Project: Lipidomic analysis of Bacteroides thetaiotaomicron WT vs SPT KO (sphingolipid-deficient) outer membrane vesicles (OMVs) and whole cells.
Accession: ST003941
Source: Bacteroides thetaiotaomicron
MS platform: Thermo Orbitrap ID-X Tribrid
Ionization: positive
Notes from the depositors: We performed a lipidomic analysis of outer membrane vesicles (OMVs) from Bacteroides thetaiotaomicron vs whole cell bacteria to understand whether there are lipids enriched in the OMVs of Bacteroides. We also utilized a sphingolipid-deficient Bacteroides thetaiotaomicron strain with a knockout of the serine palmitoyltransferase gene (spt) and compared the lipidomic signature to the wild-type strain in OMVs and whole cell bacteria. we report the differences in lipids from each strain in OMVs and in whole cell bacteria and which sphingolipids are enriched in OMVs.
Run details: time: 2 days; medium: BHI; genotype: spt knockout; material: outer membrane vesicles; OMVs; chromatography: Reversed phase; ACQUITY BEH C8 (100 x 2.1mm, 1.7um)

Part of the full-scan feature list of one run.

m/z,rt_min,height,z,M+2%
565.519,8.54,6.4e4,-,-
1075.909,8.54,2.6e5,1,26
565.423,8.54,2.5e5,1,-
285.242,8.54,1.9e5,1,-
686.568,8.54,1.7e5,1,-
707.489,8.54,1.4e5,1,-
527.467,8.55,1.7e5,1,-
691.524,8.55,1.6e5,1,-
775.476,8.55,8.3e4,-,-
713.506,8.55,5.1e4,1,-
611.420,8.55,4.6e4,-,-
313.274,8.56,3.2e5,1,-
271.227,8.56,2.1e5,1,-
489.313,8.56,1.1e5,1,-
758.570,8.60,1.4e5,1,-
716.523,8.60,2.7e5,1,11
450.873,8.60,9.0e4,-,-
496.839,8.62,5.3e4,-,-
639.567,8.62,5.5e4,1,-
665.583,8.63,1.4e5,1,-
553.459,8.64,5.5e4,-,-
538.828,8.64,4.8e4,-,-
452.870,8.64,1.9e5,-,-
456.864,8.65,6.1e4,-,-
677.409,8.66,1.4e5,-,-
860.609,8.67,5.7e4,-,-
730.470,8.68,2.5e5,1,-
776.475,8.68,1.7e5,1,-
736.487,8.68,1.6e5,1,-
812.472,8.68,9.2e4,-,-
798.457,8.68,2.3e5,1,-
551.504,8.68,9.6e4,-,-
378.924,8.68,9.1e4,-,-
678.411,8.68,7.9e4,-,-
520.827,8.68,6.4e4,-,-
880.460,8.68,6.2e4,-,-
655.335,8.68,6.1e4,-,-
281.295,8.69,2.9e5,-,-
704.523,8.69,1.9e5,1,-
570.386,8.69,1.3e5,-,-
696.650,8.69,1.3e5,1,-
346.908,8.69,1.1e5,-,-
991.841,8.69,1.0e5,-,-
860.427,8.69,9.0e4,-,-
550.870,8.69,8.0e4,-,-
496.421,8.69,7.5e4,-,-
660.795,8.69,6.6e4,-,-
498.872,8.69,6.4e4,-,-
815.448,8.69,6.3e4,-,-
341.884,8.69,5.6e4,-,-
634.796,8.69,5.5e4,-,-
902.416,8.69,5.2e4,-,-
538.512,8.69,3.0e5,-,-
474.884,8.69,1.6e5,-,-
568.577,8.69,1.4e5,-,-
621.488,8.69,1.1e5,-,-
380.897,8.69,1.1e5,-,-
866.445,8.69,8.9e4,-,-
610.624,8.69,8.3e4,-,-
462.850,8.69,8.2e4,-,-
510.855,8.69,7.9e4,-,-
582.594,8.69,7.7e4,-,-
791.494,8.69,7.7e4,-,-
552.843,8.69,6.4e4,-,-
299.306,8.69,6.2e4,-,-
728.603,8.69,5.8e4,-,-
488.849,8.69,5.8e4,-,-
553.359,8.69,5.3e4,-,-
538.514,8.70,2.4e5,-,-
672.454,8.70,1.4e5,-,-
955.844,8.70,1.0e5,1,-
518.854,8.70,5.8e4,-,-
454.910,8.70,5.4e4,-,-
220.945,8.70,4.8e4,-,-
582.509,8.71,1.8e5,1,-
1099.993,8.72,2.6e5,1,35
665.547,8.72,7.3e4,1,-
673.456,8.72,5.5e4,-,-
705.539,8.73,1.7e5,1,-
789.492,8.73,7.4e4,1,-
700.584,8.73,2.0e5,1,-
721.504,8.73,1.5e5,1,-
1194.818,8.74,6.4e4,1,39
529.462,8.75,1.7e5,-,-
575.465,8.75,1.0e5,-,-
473.399,8.75,5.3e4,-,-
615.460,8.76,1.2e5,1,-
327.289,8.76,5.6e4,-,-
604.530,8.77,1.6e5,1,-
850.251,8.77,1.4e5,1,65
549.535,8.77,1.6e5,1,-
1149.961,8.77,4.9e4,1,-
579.439,8.79,2.9e5,1,-
541.483,8.79,1.4e5,1,-
525.479,8.79,7.4e4,-,-
625.435,8.79,5.3e4,-,-
313.274,8.80,5.5e4,-,-
712.572,8.81,1.4e5,1,-
569.454,8.82,2.5e5,1,11
530.465,8.82,6.8e4,-,-
